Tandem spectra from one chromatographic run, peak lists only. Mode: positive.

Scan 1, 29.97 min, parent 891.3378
++++ [> 50 %]: m/z 184.0460	315.3181
+++ [15–50 %]: m/z 314.2820	624.5020	748.5490	875.3721
++ [4–15 %]: m/z 86.0381	146.8180	185.2071	201.0130	264.1080	355.1641	359.0310	497.5451	601.5750	807.5381	830.8231	874.9280
+ [≤ 4 %]: m/z 104.0440	124.8520	146.1040	227.1370	245.1691	498.3240	526.3220	593.5010	632.6550	773.4000	775.5190	805.7061

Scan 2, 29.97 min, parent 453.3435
++++ [> 50 %]: m/z 435.1910	435.5171
+++ [15–50 %]: m/z 57.0431	71.0720	97.1100	109.0141	123.0350	148.9601	209.0960	209.9470	210.2620	239.0950	307.0581	336.2070	393.2111	417.4350
++ [4–15 %]: m/z 67.0130	68.9090	80.9320	85.0730	89.0680	110.9060	120.9181	139.1400	141.9550	226.1550	226.8611	291.1820	305.1031	326.2700	340.1330	373.3400	386.0560	394.2250	411.0370	425.2780

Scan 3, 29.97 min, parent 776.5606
++++ [> 50 %]: m/z 184.0710
+++ [15–50 %]: m/z 185.0650	593.6000
++ [4–15 %]: m/z 86.0250	146.9940	186.0540	315.3290	316.3500	571.5760	717.5781
+ [≤ 4 %]: m/z 385.2570

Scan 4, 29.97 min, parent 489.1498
++++ [> 50 %]: m/z 105.0730	123.0291	411.1510
+++ [15–50 %]: m/z 119.0860	193.0831	328.2580	377.1951	393.3891	400.8370	418.8971	471.1510
++ [4–15 %]: m/z 70.9480	72.8840	91.0190	94.8911	107.0300	120.0470	120.9970	149.1460	155.0820	166.8291	181.0741	197.0511	206.2300	225.1560	254.9450	284.9891	367.1571	401.1500	418.4411	419.2320	429.2280	433.1450	436.3150	447.2160	471.5060

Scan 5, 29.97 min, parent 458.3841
++++ [> 50 %]: m/z 127.1210	308.2640
+++ [15–50 %]: m/z 153.0341	180.9411	199.0601	203.1221
++ [4–15 %]: m/z 57.0511	67.0150	71.0420	83.0171	95.0681	123.1220	129.0120	132.9670	134.9890	163.0921	169.0240	178.1520	184.0870	184.9780	227.1450	315.0690	330.9880	396.4250	402.3581	440.2100
+ [≤ 4 %]: m/z 111.1280	202.0160	205.0531	209.2160	210.9961	234.2440	283.9791	308.7870	311.1650	356.9270

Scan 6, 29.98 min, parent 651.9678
++++ [> 50 %]: m/z 467.9230	510.0340	524.9510	551.9941
+++ [15–50 %]: m/z 383.8760	425.8710	482.7291
++ [4–15 %]: m/z 265.2800	355.7570	383.0340	384.3350	398.7850	399.8640	400.1820	424.9090	440.7900	455.0320	459.0410	496.8231	556.7980	583.6010	583.9490	584.3000
+ [≤ 4 %]: m/z 373.9711	456.6900	468.7170	486.2180	650.1350

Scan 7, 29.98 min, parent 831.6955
++++ [> 50 %]: m/z 184.0950
+++ [15–50 %]: m/z 648.5400
++ [4–15 %]: m/z 86.0630	146.9310	185.1280	772.6480
+ [≤ 4 %]: m/z 626.5251	647.5551

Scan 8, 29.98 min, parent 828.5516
++++ [> 50 %]: m/z 184.1131
+++ [15–50 %]: m/z 185.0381	645.5250	648.7031
++ [4–15 %]: m/z 186.0620	282.3120	300.3280	630.6461	666.7290	769.5980
+ [≤ 4 %]: m/z 318.2730

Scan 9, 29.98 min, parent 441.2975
++++ [> 50 %]: m/z 99.0210	441.3040
+++ [15–50 %]: m/z 352.0670
++ [4–15 %]: m/z 56.9780	97.0741	109.1140	111.1020	159.0020	181.1220	315.1360	329.1380	381.2970	385.0310
+ [≤ 4 %]: m/z 69.0351	71.0741	83.0711	85.0250	95.0071	121.0590	135.0960	198.9871	328.1880

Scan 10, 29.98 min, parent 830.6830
++++ [> 50 %]: m/z 183.9890	647.5051
+++ [15–50 %]: m/z 771.5610
++ [4–15 %]: m/z 86.0701	146.9780	184.9840	570.5820	625.5120	649.5891	650.6940
+ [≤ 4 %]: m/z 186.0560	668.5580

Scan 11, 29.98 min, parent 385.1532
++++ [> 50 %]: m/z 227.0010
+++ [15–50 %]: m/z 148.9711	167.0440	221.1820	223.0770	225.0361	239.2450	241.0830	298.9160	300.8720
++ [4–15 %]: m/z 57.0121	73.0360	75.0990	91.0241	99.0641	101.1111	151.0140	168.1031	168.9261	222.0991	225.8740	226.1930	229.1430	239.9200	245.1410	282.9650	297.0910	298.0800	301.2591	313.1470	315.1870	325.0620	326.9710	330.9250	331.3690	368.9600

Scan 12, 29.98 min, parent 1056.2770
++++ [> 50 %]: m/z 355.1330
+++ [15–50 %]: m/z 284.9700	299.0770	359.0910	429.1210
++ [4–15 %]: m/z 148.8610	167.0560	223.0040	269.2330	298.6841	371.0030	373.1270	414.9201
+ [≤ 4 %]: m/z 86.0070	224.9760	343.1910	358.7101	607.1170

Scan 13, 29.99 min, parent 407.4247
++++ [> 50 %]: m/z 71.0200
+++ [15–50 %]: m/z 81.0291	85.0601	95.1080	155.1290
++ [4–15 %]: m/z 66.9380	68.9960	83.0011	97.1060	109.1450	111.1140	123.1240	125.1561	148.8270	151.1131	164.9740	175.0850	271.0601	277.1360	319.2201	333.6870	361.2130	371.3271	389.3560
+ [≤ 4 %]: m/z 105.0841	121.0761	204.9250	237.2101	267.3321	301.8550	390.1141

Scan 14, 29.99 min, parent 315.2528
++++ [> 50 %]: m/z 56.9920	216.0800
+++ [15–50 %]: m/z 54.9761	68.9871	71.0640	81.0361	83.0711	102.0910	121.0830	123.0940	139.1271	139.9421	159.0570	176.0011	186.1050	203.0501	204.2311	257.0600	260.1370
++ [4–15 %]: m/z 74.0421	78.9590	85.0330	91.1110	91.9850	97.9761	98.9950	111.0561	133.1181	149.0500	153.0240	185.1740	226.1721	226.9810	245.2001	256.0431	263.1220

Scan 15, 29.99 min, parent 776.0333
++++ [> 50 %]: m/z 250.1910	444.7920	513.9731	609.0210	718.9410
+++ [15–50 %]: m/z 94.9781	180.0710	184.0671	185.1931	223.1401	358.9420	387.9000	397.9070	401.7740	418.8610	423.4510	429.0891	429.7161	471.7050	486.1140	501.5921	513.1490	516.8420	517.9341	518.9660	545.7700	546.2340	546.7021	555.9691	572.4410	582.0181	594.9220	599.1191	706.8670	719.3120	761.2971

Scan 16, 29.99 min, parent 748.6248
++++ [> 50 %]: m/z 184.0490
+++ [15–50 %]: m/z 146.9840	185.0190	361.2250	604.5541	626.5311
++ [4–15 %]: m/z 66.9810	81.1011	83.0620	88.1190	95.1120	109.1420	133.1140	186.0090	387.1610	390.3111	390.6600	609.6230	625.5080
+ [≤ 4 %]: m/z 87.1221	91.1000	97.0461	121.1260	364.2040	385.1481	627.0291

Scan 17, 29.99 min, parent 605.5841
++++ [> 50 %]: m/z 299.2820	346.3510	570.6380
++ [4–15 %]: m/z 81.0370	225.2771	272.3380	605.5840
+ [≤ 4 %]: m/z 83.0780	97.1080	109.0331	264.3031	265.2931

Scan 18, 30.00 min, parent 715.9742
++++ [> 50 %]: m/z 384.8260	426.8080	441.8100	468.8830	510.8951	578.9070
+++ [15–50 %]: m/z 356.7990	399.6610	400.7260	425.6771	472.9870	483.9051	514.8950	536.9221	542.9200	563.9650	564.9250	591.9120	606.0710
++ [4–15 %]: m/z 371.7390	383.7970	398.9080	400.0980	430.6591	440.8100	441.2950	442.9940	467.9221	479.8000	493.6980	496.0180	511.5251	515.7720	521.9200	537.7780	551.8930

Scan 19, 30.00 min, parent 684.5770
++++ [> 50 %]: m/z 411.3370	551.5350
+++ [15–50 %]: m/z 224.9190	239.2400	355.0251	358.9740	429.0930
++ [4–15 %]: m/z 71.0070	72.9490	85.0800	166.9360	184.0240	221.1600	271.1800	282.3421	285.0911	299.2370	313.1800	339.0360	340.8701	341.2910	359.4190	411.9290	416.7140	425.3010	518.9200	537.4080	553.0430	555.4191	569.4530	569.7720	624.7581	649.7310	666.5071
+ [≤ 4 %]: m/z 267.1880	397.1280

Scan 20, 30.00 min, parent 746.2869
++++ [> 50 %]: m/z 183.9860
+++ [15–50 %]: m/z 185.0311
++ [4–15 %]: m/z 286.3040	287.2780	606.6130	623.5341
+ [≤ 4 %]: m/z 146.9241

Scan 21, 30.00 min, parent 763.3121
++++ [> 50 %]: m/z 184.0650
+++ [15–50 %]: m/z 185.0690	186.0310
++ [4–15 %]: m/z 286.2870	639.6650
+ [≤ 4 %]: m/z 86.0841

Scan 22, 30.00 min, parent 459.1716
++++ [> 50 %]: m/z 159.0800	224.9570	226.0550	383.2860
+++ [15–50 %]: m/z 72.9201	149.0670	150.0230	167.0830	167.9821	220.9151	221.2560	222.0770	239.0851	240.0740	296.1711	299.2000	300.1270
++ [4–15 %]: m/z 71.0030	74.0630	80.9550	90.9661	91.9350	123.0410	135.1051	184.0560	213.1900	267.2131	280.9190	281.9280	295.3400	298.8080	309.1601	345.3640	370.0980	382.1480	382.4590

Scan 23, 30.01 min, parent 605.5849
++++ [> 50 %]: m/z 299.3250	300.2470	346.3730	347.4181	571.6461
++ [4–15 %]: m/z 80.9560	95.0700	109.1330
+ [≤ 4 %]: m/z 69.0230	85.0270	123.1100	570.5891

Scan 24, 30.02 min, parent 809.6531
++++ [> 50 %]: m/z 184.1470
+++ [15–50 %]: m/z 626.6310
++ [4–15 %]: m/z 86.0601	146.9530	185.0251	604.5751	750.5650
+ [≤ 4 %]: m/z 625.6331

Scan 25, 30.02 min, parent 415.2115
++++ [> 50 %]: m/z 119.0660	120.0230
++ [4–15 %]: m/z 85.0461	151.1000	216.0961	345.9731
+ [≤ 4 %]: m/z 70.9790	72.9960	74.0271	91.0520	111.0810	129.0001	147.1030	363.3441

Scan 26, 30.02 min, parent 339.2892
++++ [> 50 %]: m/z 54.9540	57.0200	69.0151	71.0431	81.0230	95.0431	111.0291	135.0480	283.2420	304.3020
+++ [15–50 %]: m/z 66.9960	71.9901	82.0180	84.0290	85.0800	86.0400	98.1020	100.0410	107.0971	109.0640	112.0770	114.0900	121.0301	123.1280	125.0411	136.1440	149.0920	321.2880	322.0180
++ [4–15 %]: m/z 58.0071	69.9660	110.0870	128.1200	153.0520	163.0700	164.0580

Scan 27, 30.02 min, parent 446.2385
++++ [> 50 %]: m/z 98.9980	359.9850
+++ [15–50 %]: m/z 72.9071	91.1020	167.0500	203.0860	204.1640	341.9501	358.9240
++ [4–15 %]: m/z 71.0800	73.9640	92.0400	118.9351	139.0570	149.1250	150.0711	167.9741	185.1780	186.0570	205.2081	208.9951	225.0120	269.0941	326.0690
+ [≤ 4 %]: m/z 81.0480	140.1270	143.0061	201.9890	222.9990	224.1261	241.9820	319.0871	341.1320	357.2480	429.8000	430.1460

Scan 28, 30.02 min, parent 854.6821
++++ [> 50 %]: m/z 184.0880
+++ [15–50 %]: m/z 185.1151	186.1240
++ [4–15 %]: m/z 86.0570	671.5781	795.7430

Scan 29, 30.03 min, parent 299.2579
++++ [> 50 %]: m/z 56.9361	71.0390	86.0990
+++ [15–50 %]: m/z 58.0850	67.0170	68.9840	81.0470	83.0190	84.9700	94.9940	95.9520	97.0190	99.9800	109.0721	110.0590	111.0700	123.0130	133.1170	201.9680	247.0820	282.1750	284.0381
++ [4–15 %]: m/z 101.9790	125.1340	135.0080	136.8211	138.9260	151.0421	162.8971	170.1571	212.9690	216.0011	227.9901	240.0590	265.0451	281.7320

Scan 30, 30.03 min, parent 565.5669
++++ [> 50 %]: m/z 104.1060	282.3110	309.2690	310.2701
+++ [15–50 %]: m/z 71.0480	80.9520	83.0090	109.0870	120.9700	123.0110	281.2970	299.2800	327.1560	509.3841
++ [4–15 %]: m/z 67.0250	86.0431	104.9471	111.0780	125.0870	151.0251	165.1741	184.1580	239.1320	266.2980	290.9951	310.7550	347.3031	416.2931	448.0341	498.5690	523.9890	529.3390	530.7070	537.5190	547.6120	551.8770

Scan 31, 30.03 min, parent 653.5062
++++ [> 50 %]: m/z 541.4430	597.4750
++ [4–15 %]: m/z 97.0200	119.0441	338.3251	355.3540	457.1510	485.5190	553.8970	618.5780	635.4110
+ [≤ 4 %]: m/z 68.9561	197.0490	337.1260	356.4341	382.3621	427.7920	485.1700

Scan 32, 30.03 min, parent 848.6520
++++ [> 50 %]: m/z 184.0231	789.6710
+++ [15–50 %]: m/z 643.6560	665.7160
++ [4–15 %]: m/z 86.0781	146.8900
+ [≤ 4 %]: m/z 83.1181

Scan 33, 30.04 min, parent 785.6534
++++ [> 50 %]: m/z 183.9931
++ [4–15 %]: m/z 125.1370

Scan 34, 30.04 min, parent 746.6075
++++ [> 50 %]: m/z 184.0110
++ [4–15 %]: m/z 185.0510	287.2420	606.6050	623.5450
+ [≤ 4 %]: m/z 146.9890	286.2761

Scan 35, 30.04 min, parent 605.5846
++++ [> 50 %]: m/z 299.2950	345.3230	569.5550
+++ [15–50 %]: m/z 81.0931	264.2921
++ [4–15 %]: m/z 66.9670	69.0360	71.0720	85.0161	106.9421	109.1080	110.9770	121.0740	135.0531	149.1220	225.1041	235.1311	252.3090	264.8550	282.1591	344.9260	347.8521	386.6540	414.8370	430.0010	456.8290	471.7291	498.8450	540.8690	586.5440
+ [≤ 4 %]: m/z 92.9370	137.0760	189.1870	271.2670	401.8401	513.8621

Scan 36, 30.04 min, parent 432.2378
++++ [> 50 %]: m/z 119.0971
+++ [15–50 %]: m/z 135.0780
++ [4–15 %]: m/z 68.9940	129.0201	167.0560
+ [≤ 4 %]: m/z 82.9800	99.1311	281.2230	361.9890

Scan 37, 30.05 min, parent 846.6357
++++ [> 50 %]: m/z 184.1111	787.6281
+++ [15–50 %]: m/z 663.5740
++ [4–15 %]: m/z 86.1080	125.0510	146.8470	184.9960	641.5900

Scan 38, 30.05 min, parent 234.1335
++++ [> 50 %]: m/z 111.0920	155.0571	173.0551	217.0611
+++ [15–50 %]: m/z 100.9270	128.9781
++ [4–15 %]: m/z 54.9850	56.9280	58.0230	70.9850	82.9480	85.0631	93.0341	98.9470	127.0011	199.1860
+ [≤ 4 %]: m/z 69.0340	121.9771	124.1600	174.1270	178.1160	188.9871	206.0430	216.1180

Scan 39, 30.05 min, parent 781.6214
++++ [> 50 %]: m/z 184.0410	598.5840	722.6030
+++ [15–50 %]: m/z 86.0370	146.9590	576.5471	781.6301
++ [4–15 %]: m/z 185.0880	597.5400	598.1561
+ [≤ 4 %]: m/z 575.5240	721.6120

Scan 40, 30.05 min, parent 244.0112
++++ [> 50 %]: m/z 54.9470	83.0871
+++ [15–50 %]: m/z 72.9960
++ [4–15 %]: m/z 56.9081	69.0300	112.1220	131.9880	140.9560	159.8560	160.1831	163.0461	169.8501	184.0761	187.9630	198.1091	216.0230	225.9301
+ [≤ 4 %]: m/z 85.0460	95.0751	107.1360	114.0140	142.0031	153.1161

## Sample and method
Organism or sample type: Homo sapiens
MS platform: Orbitrap Eclipse
Method: MS/MS in quadrupole linear ion trap
Material: plasma (NIST SRM 1950 reference material)
Title: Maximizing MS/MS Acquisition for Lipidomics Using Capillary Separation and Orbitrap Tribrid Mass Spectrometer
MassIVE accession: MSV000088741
